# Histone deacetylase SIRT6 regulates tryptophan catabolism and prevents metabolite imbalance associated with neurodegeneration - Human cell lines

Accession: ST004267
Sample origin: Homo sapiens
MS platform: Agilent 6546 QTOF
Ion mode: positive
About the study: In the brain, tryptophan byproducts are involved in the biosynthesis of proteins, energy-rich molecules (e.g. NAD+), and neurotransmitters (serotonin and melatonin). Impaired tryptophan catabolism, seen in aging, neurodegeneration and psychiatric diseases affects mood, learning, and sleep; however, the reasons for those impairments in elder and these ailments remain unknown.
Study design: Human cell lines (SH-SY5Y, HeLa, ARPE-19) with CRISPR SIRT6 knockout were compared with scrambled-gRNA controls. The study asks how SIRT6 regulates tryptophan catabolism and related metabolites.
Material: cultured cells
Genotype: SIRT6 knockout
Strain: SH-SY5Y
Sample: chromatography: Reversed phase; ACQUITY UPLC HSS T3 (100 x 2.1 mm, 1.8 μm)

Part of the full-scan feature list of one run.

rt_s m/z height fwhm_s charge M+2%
149 332.144 2.5e4 5 - -
149 289.049 2.4e4 5 - -
149 127.038 2.3e4 10 - -
149 345.224 1.9e4 6 - -
151 354.126 5.7e4 5 - -
151 147.084 3.5e4 68 - -
151 203.139 3.2e4 8 - -
151 245.149 3.1e4 9 - -
151 300.896 2.5e4 9 - -
151 86.060 1.9e4 5 - -
152 294.154 8.9e4 6 - -
152 307.083 7.9e4 26 2 -
152 435.269 6.7e4 5 - -
152 316.136 5.1e4 5 - -
152 218.346 4.4e4 8 - -
152 249.053 3.8e4 6 - -
152 212.091 3.7e4 6 - -
152 159.065 3.5e4 9 - -
152 218.361 2.6e4 8 - -
152 218.380 2.2e4 6 - -
153 298.079 4.6e4 6 - -
153 170.042 3.1e4 65 - -
153 168.026 2.8e4 5 - -
153 146.044 2.7e4 5 - -
153 187.058 2.2e4 5 - -
153 181.047 1.9e4 13 - -
153 284.003 1.9e4 19 - -
153 548.089 1.7e4 20 2 -
154 143.068 4.9e4 6 - -
154 180.101 3.4e4 6 - -
154 341.181 3.4e4 10 1 -
154 220.064 3.3e4 8 - -
154 136.048 3.1e4 61 - -
154 307.260 3.1e4 60 - -
154 157.083 2.4e4 5 - -
154 589.282 2.4e4 6 - -
154 149.019 2.2e4 5 - -
154 162.058 2.0e4 10 - -
156 394.065 1.0e5 6 - -
156 481.153 7.2e4 5 1 -
156 416.047 6.7e4 5 - -
156 472.240 4.2e4 8 1 -
156 144.102 3.0e4 8 - -
156 503.135 2.9e4 5 - -
156 459.171 2.3e4 6 - -
156 474.005 2.3e4 6 - -
157 382.121 4.0e4 6 - -
157 135.003 3.0e4 31 - -
157 279.100 2.8e4 8 - -
157 329.181 2.5e4 6 - -
158 189.123 7.8e4 6 - -
158 113.021 2.9e4 56 - -
158 459.114 2.0e4 5 - -
158 454.182 1.8e4 9 - -
158 206.040 1.7e4 5 - -
159 316.136 1.1e5 6 1 -
159 184.058 7.9e4 6 - -
159 203.081 3.8e4 6 1 -
159 98.919 3.7e4 43 - -
159 162.076 3.5e4 5 - -
159 243.074 3.3e4 6 - -
159 233.099 2.2e4 8 - -
159 106.026 2.2e4 55 - -
159 265.085 2.1e4 10 - -
161 312.120 1.4e5 5 - -
161 196.865 6.0e4 38 - -
161 218.981 5.3e4 5 - -
161 279.229 4.2e4 59 1 -
161 312.095 3.4e4 6 - -
161 451.093 3.0e4 5 - -
161 198.052 2.9e4 5 - -
161 192.024 2.5e4 63 - -
161 338.118 2.4e4 6 - -
161 181.026 2.2e4 5 - -
162 296.121 1.3e5 6 1 -
162 96.922 8.0e4 44 - -
162 191.040 5.2e4 60 - -
162 168.063 4.7e4 6 - -
162 104.107 4.2e4 49 - -
162 274.139 3.3e4 5 - -
162 144.064 3.2e4 16 - -
162 106.050 3.1e4 58 - -
162 201.073 3.0e4 5 - -
162 166.047 2.5e4 6 - -
162 282.119 2.4e4 5 - -
162 316.776 1.9e4 36 - -
162 646.986 1.8e4 50 - -
162 312.782 1.8e4 33 - -
163 138.906 1.4e5 38 - -
163 326.145 9.3e4 6 1 -
163 198.862 6.0e4 38 - -
163 256.820 5.3e4 36 - -
163 263.096 4.0e4 5 - -
163 102.055 3.0e4 59 - -
163 372.737 2.0e4 35 - -
164 210.076 4.0e4 6 - -
164 206.893 2.9e4 38 - -
164 314.779 2.7e4 35 - -
164 258.817 2.6e4 36 - -
164 248.998 1.7e4 39 - -
